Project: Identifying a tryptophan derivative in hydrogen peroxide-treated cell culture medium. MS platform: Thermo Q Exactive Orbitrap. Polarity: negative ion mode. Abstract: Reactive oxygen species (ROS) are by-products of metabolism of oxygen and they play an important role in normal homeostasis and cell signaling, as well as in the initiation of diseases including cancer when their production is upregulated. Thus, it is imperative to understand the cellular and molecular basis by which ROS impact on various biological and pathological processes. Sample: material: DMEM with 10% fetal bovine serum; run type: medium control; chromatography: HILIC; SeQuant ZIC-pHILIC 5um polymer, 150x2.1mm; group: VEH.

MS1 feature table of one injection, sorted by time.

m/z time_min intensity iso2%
118.0260 10.69 1.0e5 -
91.0290 10.69 1.0e5 -
245.0948 10.69 9.6e4 -
148.0506 10.69 9.5e4 -
131.0352 10.69 8.6e4 -
108.0192 10.69 7.9e4 -
143.0703 10.69 7.8e4 -
124.0505 10.69 6.7e4 -
134.0349 10.69 6.6e4 -
167.0106 10.69 6.5e4 -
186.0778 10.69 6.5e4 -
147.0667 10.69 6.4e4 -
110.0349 10.69 6.3e4 -
199.8043 10.69 5.9e4 -
130.0399 10.69 5.8e4 -
82.0399 10.69 5.8e4 -
68.0130 10.69 5.7e4 -
149.0459 10.69 5.7e4 -
157.0512 10.69 5.3e4 -
157.0860 10.69 5.3e4 -
90.0087 10.69 5.2e4 -
95.0240 10.69 4.8e4 -
107.0239 10.69 4.6e4 -
177.0773 10.69 4.5e4 -
189.0771 10.69 4.5e4 -
117.0195 10.69 4.2e4 -
136.8608 10.69 4.1e4 -
207.0995 10.69 3.8e4 -
155.0703 10.69 3.7e4 -
111.0553 10.69 3.6e4 -
162.0663 10.69 3.5e4 -
305.1039 10.69 3.5e4 -
282.0918 10.69 3.0e4 -
117.0546 10.69 2.8e4 -
227.2012 10.69 2.6e4 -
135.0665 10.69 2.6e4 -
316.1165 10.69 2.5e4 -
114.0185 10.69 2.4e4 -
216.0885 10.69 2.4e4 -
108.0385 10.69 2.2e4 -
295.0553 10.69 2.2e4 -
184.0611 10.69 2.2e4 -
226.9635 10.69 2.2e4 -
182.0580 10.69 2.2e4 -
158.0813 10.69 2.1e4 -
138.0298 10.69 1.9e4 -
219.0035 10.69 1.8e4 -
540.0549 10.73 1.4e5 -
176.0087 10.73 1.0e5 -
115.0753 10.73 1.0e5 -
192.9876 10.73 8.8e4 -
73.0283 10.73 6.8e4 -
129.0910 10.73 5.4e4 -
178.0058 10.73 4.2e4 -
436.1594 10.73 4.2e4 -
340.0779 10.73 3.3e4 -
122.0236 10.73 3.3e4 -
122.0569 10.73 2.8e4 -
360.0696 10.73 2.4e4 -
237.1089 10.73 2.3e4 -
158.0300 10.75 1.3e5 -
174.0076 10.75 9.6e4 -
101.0597 10.75 8.8e4 -
387.1654 10.75 8.2e4 -
257.9107 10.75 6.8e4 -
91.0389 10.75 5.5e4 -
72.0079 10.75 4.9e4 -
119.0469 10.75 4.4e4 -
223.0833 10.75 3.8e4 -
312.0467 10.75 2.9e4 -
122.0632 10.75 2.4e4 -
215.9406 10.75 2.3e4 -
270.0652 10.75 2.3e4 -
258.9252 10.75 2.1e4 -
259.0910 10.78 1.6e5 -
131.0451 10.78 1.3e5 -
303.1249 10.78 1.2e5 -
118.0270 10.78 1.1e5 -
158.0425 10.78 9.8e4 -
171.1382 10.78 5.4e4 -
121.0396 10.78 4.1e4 -
202.0326 10.78 3.6e4 -
140.0319 10.78 3.6e4 -
259.0786 10.78 3.5e4 -
264.1016 10.78 2.7e4 -
228.0639 10.78 2.4e4 -
311.1097 10.78 2.1e4 -
203.0280 10.78 1.9e4 -
271.1025 10.80 6.0e4 -
294.0132 10.80 2.1e4 -
188.0200 10.80 2.0e4 -
164.9796 10.83 1.4e5 -
94.9624 10.83 6.5e4 -
152.0431 10.83 5.4e4 -
310.1256 10.83 4.2e4 -
112.0505 10.83 2.7e4 -
293.0157 10.83 2.3e4 -
297.0267 10.83 2.2e4 -
91.0050 10.83 1.9e4 -
122.9924 10.83 1.9e4 -
